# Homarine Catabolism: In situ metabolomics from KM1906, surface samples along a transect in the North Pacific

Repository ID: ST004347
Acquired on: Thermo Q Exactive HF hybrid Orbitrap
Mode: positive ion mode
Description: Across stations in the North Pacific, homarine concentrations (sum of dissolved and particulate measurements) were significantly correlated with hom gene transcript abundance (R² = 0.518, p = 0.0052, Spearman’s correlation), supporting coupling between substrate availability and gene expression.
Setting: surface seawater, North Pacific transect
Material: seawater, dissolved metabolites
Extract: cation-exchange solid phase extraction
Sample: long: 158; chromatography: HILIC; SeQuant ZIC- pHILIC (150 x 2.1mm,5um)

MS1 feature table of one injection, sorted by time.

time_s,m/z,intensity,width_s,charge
4,139.076,5.1e4,6,-
4,128.071,5.5e4,5,-
4,128.107,5.3e4,6,-
8,68.050,4.4e4,7,-
9,358.234,3.0e4,25,-
9,171.102,2.1e4,7,-
9,83.086,1.9e4,10,-
10,367.095,6.5e4,7,-
10,408.146,5.1e4,7,-
10,388.212,3.3e4,11,-
10,286.213,3.3e4,36,-
10,452.296,2.2e4,13,-
10,95.069,2.0e4,11,-
10,230.065,2.0e4,8,-
11,358.202,5.6e4,53,-
11,95.019,3.4e4,18,-
11,140.144,3.3e4,25,-
11,134.097,2.5e4,28,-
12,141.114,6.5e4,7,-
12,312.230,6.2e4,12,-
12,130.065,5.5e4,19,-
12,289.249,3.1e4,24,-
12,213.077,2.5e4,4,-
12,103.095,2.2e4,9,-
12,106.066,2.1e4,49,-
12,416.374,1.5e4,8,-
12,239.128,1.5e4,8,-
13,436.343,6.1e4,42,1
13,354.099,4.5e4,29,-
13,144.081,3.5e4,24,-
13,211.108,3.3e4,15,-
13,120.056,2.8e4,8,-
13,186.953,2.3e4,26,-
13,382.131,2.0e4,16,-
13,102.055,1.4e4,9,-
14,135.102,6.4e4,56,-
14,185.117,1.8e4,17,-
15,371.327,2.2e4,19,-
16,74.061,5.8e4,46,-
16,493.328,2.7e4,19,-
16,196.081,2.2e4,23,-
16,126.066,2.0e4,60,-
16,166.144,1.8e4,13,-
17,131.163,2.3e4,42,-
17,709.516,2.8e4,10,-
17,273.254,2.5e4,12,-
17,123.056,1.9e4,28,-
17,153.102,1.8e4,15,-
17,78.956,1.8e4,59,-
17,142.996,1.5e4,7,-
18,191.111,2.1e4,18,-
18,242.223,1.9e4,33,-
18,323.270,1.8e4,15,-
18,154.123,1.5e4,30,-
19,113.046,1.7e4,11,-
19,306.182,1.6e4,50,-
20,310.062,1.7e4,11,-
20,187.181,1.7e4,8,-
20,72.045,1.6e4,23,-
20,438.380,1.6e4,62,-
20,240.232,1.5e4,7,-
21,178.986,2.9e4,45,-
21,428.276,2.8e4,15,-
22,164.107,2.0e4,76,-
22,384.146,2.0e4,74,-
22,182.118,1.8e4,10,-
22,304.176,1.7e4,11,-
22,262.238,1.6e4,37,-
22,143.118,1.5e4,9,-
23,288.113,3.8e4,52,-
23,537.167,1.8e4,10,-
23,330.264,1.7e4,6,-
23,209.013,1.5e4,10,-
24,166.975,1.8e4,71,-
24,552.872,1.6e4,12,-
25,208.170,1.8e4,11,-
25,427.141,1.6e4,23,-
26,195.088,3.3e4,68,-
26,105.034,1.6e4,11,-
27,338.057,2.6e4,68,-
27,112.051,2.6e4,38,-
27,383.114,2.0e4,76,-
27,452.395,1.4e4,12,-
28,152.128,2.0e4,31,-
28,264.160,1.9e4,21,-
28,213.065,1.5e4,30,-
29,166.050,1.8e4,72,-
29,215.164,1.6e4,20,-
29,226.211,1.5e4,15,-
30,234.918,2.3e4,75,-
30,193.134,2.1e4,11,-
30,416.374,1.7e4,69,-
30,212.165,1.4e4,15,-
30,240.233,1.4e4,6,-
30,239.128,1.4e4,15,-
31,105.070,1.8e4,42,-
31,482.406,1.8e4,27,-
31,104.037,1.6e4,25,-
31,181.015,1.6e4,27,-
31,183.030,1.6e4,16,-
